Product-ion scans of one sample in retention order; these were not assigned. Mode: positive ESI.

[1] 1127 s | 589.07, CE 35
Tall (>50%) | 408.97 427.04
Medium (15-50%) | 306.94 366.94 396.94
Short (<15%) | 276.99 319.06 336.92 373.02 391.12 544.12 545.15 571.12

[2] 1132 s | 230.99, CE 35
Tall (>50%) | 211.99 212.98
Medium (15-50%) | 184.02 185.04 194.03 195.08 202.07 203.09
Short (<15%) | 69.86 85.81 98.10 108.98 119.97 124.02 124.92 139.99 141.01 142.09 143.05 143.98 147.89 152.98 159.09 160.78 165.90 167.21 170.05 171.03 174.74 181.99 183.15 185.95 187.17 187.93 189.12 201.14

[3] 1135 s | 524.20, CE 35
Tall (>50%) | 181.98
Medium (15-50%) | 165.05
Short (<15%) | 344.08

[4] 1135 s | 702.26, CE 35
Tall (>50%) | 309.60
Medium (15-50%) | 509.73
Short (<15%) | 219.96 626.46 683.78

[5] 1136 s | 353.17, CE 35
Tall (>50%) | 159.98 191.03 310.13 322.13
Short (<15%) | 147.98 292.21 335.13

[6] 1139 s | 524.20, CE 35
Tall (>50%) | 182.02
Medium (15-50%) | 164.95

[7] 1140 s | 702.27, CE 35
Tall (>50%) | 278.91 478.44 480.15 524.98
Medium (15-50%) | 459.66 539.96 683.53

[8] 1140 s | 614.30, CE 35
Tall (>50%) | 265.16 398.31 421.98 443.24 502.03 595.83
Medium (15-50%) | 396.81 419.96 421.35 482.07
Short (<15%) | 249.22

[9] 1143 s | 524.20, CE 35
Tall (>50%) | 181.97
Medium (15-50%) | 164.93

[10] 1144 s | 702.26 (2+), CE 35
Tall (>50%) | 522.23 556.59 1127.39
Medium (15-50%) | 360.02

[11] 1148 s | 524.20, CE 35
Tall (>50%) | 182.05 183.06
Medium (15-50%) | 165.03
Short (<15%) | 166.06 362.88 426.93

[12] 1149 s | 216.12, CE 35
Tall (>50%) | 198.06
Medium (15-50%) | 125.94

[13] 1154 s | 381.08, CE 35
Tall (>50%) | 200.90 218.97
Medium (15-50%) | 201.98 336.97 352.79 362.22 363.17
Short (<15%) | 147.01 191.16 208.20 222.02 257.13 261.02 265.97 275.17 290.19 291.15 293.35 297.31 303.08 310.33 320.32 320.95 322.23 335.33 338.39 339.10 345.29

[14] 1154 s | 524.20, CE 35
Tall (>50%) | 181.94 183.04
Short (<15%) | 164.97 166.05 354.17 427.08

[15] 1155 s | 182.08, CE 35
Tall (>50%) | 164.93
Medium (15-50%) | 135.95
Short (<15%) | 154.05

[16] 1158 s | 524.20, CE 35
Tall (>50%) | 181.99 183.04
Short (<15%) | 164.96 166.05 344.37 362.74

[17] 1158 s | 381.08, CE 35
Tall (>50%) | 201.00 219.01
Medium (15-50%) | 335.22 345.01 362.29 363.08
Short (<15%) | 152.31 162.64 178.50 190.12 193.92 202.12 216.87 252.25 254.29 255.28 260.86 265.15 266.99 268.36 275.23 284.67 288.43 290.99 297.34 307.30 308.92 310.34 321.20 324.93 333.33 335.98 337.11 349.37 352.40 371.57

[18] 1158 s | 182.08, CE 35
Tall (>50%) | 164.94
Medium (15-50%) | 135.95
Short (<15%) | 153.98

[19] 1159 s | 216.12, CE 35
Tall (>50%) | 198.06
Medium (15-50%) | 125.92

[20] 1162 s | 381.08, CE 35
Tall (>50%) | 200.97 218.81 362.61
Medium (15-50%) | 335.15 345.15 363.25
Short (<15%) | 155.88 159.26 192.94 201.89 209.27 217.01 226.02 236.88 247.87 253.43 255.17 261.03 270.90 285.21 285.97 293.61 305.97 308.73 310.28 318.94 320.56 322.37 332.74 335.97 337.04 338.23 352.25 353.44 364.21 379.29

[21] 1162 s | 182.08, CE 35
Tall (>50%) | 164.90
Medium (15-50%) | 135.94
Short (<15%) | 154.03

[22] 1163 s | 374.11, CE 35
Tall (>50%) | 181.97
Short (<15%) | 119.02 135.97 164.96 248.11 300.09 313.72 329.13 337.91 346.23 355.21 356.21 357.20 358.12

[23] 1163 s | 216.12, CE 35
Tall (>50%) | 198.06
Medium (15-50%) | 125.93

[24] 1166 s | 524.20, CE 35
Tall (>50%) | 181.96
Medium (15-50%) | 164.95
Short (<15%) | 344.12

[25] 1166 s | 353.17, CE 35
Tall (>50%) | 159.97 191.11 310.11 322.21
Short (<15%) | 147.96 190.50 292.20 335.19

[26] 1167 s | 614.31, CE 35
Tall (>50%) | 434.16 451.17 572.71
Medium (15-50%) | 241.75 272.67 287.96 302.34 307.52 353.30 399.18 553.93 578.26 584.01 596.46
Short (<15%) | 555.32

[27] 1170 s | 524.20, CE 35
Tall (>50%) | 181.94
Medium (15-50%) | 164.99

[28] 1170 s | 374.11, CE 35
Tall (>50%) | 182.05
Medium (15-50%) | 356.07
Short (<15%) | 136.01 146.89 164.97 254.30 283.86 328.29 357.23 367.12

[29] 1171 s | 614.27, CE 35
Tall (>50%) | 422.12 443.15 595.45
Medium (15-50%) | 271.97 307.32 332.03 352.98 578.04 597.53
Short (<15%) | 452.09 499.62

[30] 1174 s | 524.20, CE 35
Tall (>50%) | 181.97
Medium (15-50%) | 165.04
Short (<15%) | 344.05 361.80

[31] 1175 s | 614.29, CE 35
Tall (>50%) | 218.99 362.14 485.27 531.11 595.98
Medium (15-50%) | 263.30 342.21 355.09 440.31 443.31 510.52 532.99

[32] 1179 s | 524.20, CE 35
Tall (>50%) | 181.96 183.02
Short (<15%) | 164.99 166.04 345.13 362.71

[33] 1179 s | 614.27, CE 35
Tall (>50%) | 422.14 434.47 516.14 533.66 537.10 582.33
Medium (15-50%) | 210.12 439.68 451.13 485.00 578.08

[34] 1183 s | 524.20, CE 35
Tall (>50%) | 181.98 182.99
Medium (15-50%) | 164.93
Short (<15%) | 165.92 345.00 354.12 362.91

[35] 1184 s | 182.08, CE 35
Tall (>50%) | 164.92
Medium (15-50%) | 135.93
Short (<15%) | 154.06

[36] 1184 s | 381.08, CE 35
Tall (>50%) | 200.95 218.98 362.24 363.15
Medium (15-50%) | 261.05 290.99 309.16 344.97
Short (<15%) | 198.21 201.92 206.08 207.04 234.99 248.16 252.92 266.24 275.22 283.14 284.13 285.45 305.27 306.26 306.95 308.39 317.00 320.06 321.14 334.54 335.35 336.28 337.04 338.30 351.01 352.10 353.25 372.33

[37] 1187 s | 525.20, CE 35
Tall (>50%) | 181.97 183.06
Medium (15-50%) | 164.98
Short (<15%) | 165.90 344.91 363.08

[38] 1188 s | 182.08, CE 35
Tall (>50%) | 164.91
Medium (15-50%) | 135.94
Short (<15%) | 154.05

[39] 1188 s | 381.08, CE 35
Tall (>50%) | 200.90 219.02 363.09
Medium (15-50%) | 321.17 335.19 337.43 339.22 345.39 362.19
Short (<15%) | 144.05 168.03 182.08 188.64 195.07 202.09 203.56 221.02 237.01 241.16 244.39 250.14 251.02 255.32 261.13 289.14 290.92 293.28 308.14 311.23 320.24 334.13 336.11 344.40 350.33 352.34 371.30

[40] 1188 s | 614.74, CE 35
Tall (>50%) | 434.95 443.20
Medium (15-50%) | 415.38 467.34 516.13 519.13 521.15 523.88 569.60 598.05
Short (<15%) | 271.84 357.21 397.23 421.93

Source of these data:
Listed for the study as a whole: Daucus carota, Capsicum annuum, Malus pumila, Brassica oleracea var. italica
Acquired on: LTQ-FT (Thermo Fisher Scientific)
Sample: isolate: KDRI2022_SE62_KP010; tissue: peeled fruit; organism: Citrus unshiu
Title: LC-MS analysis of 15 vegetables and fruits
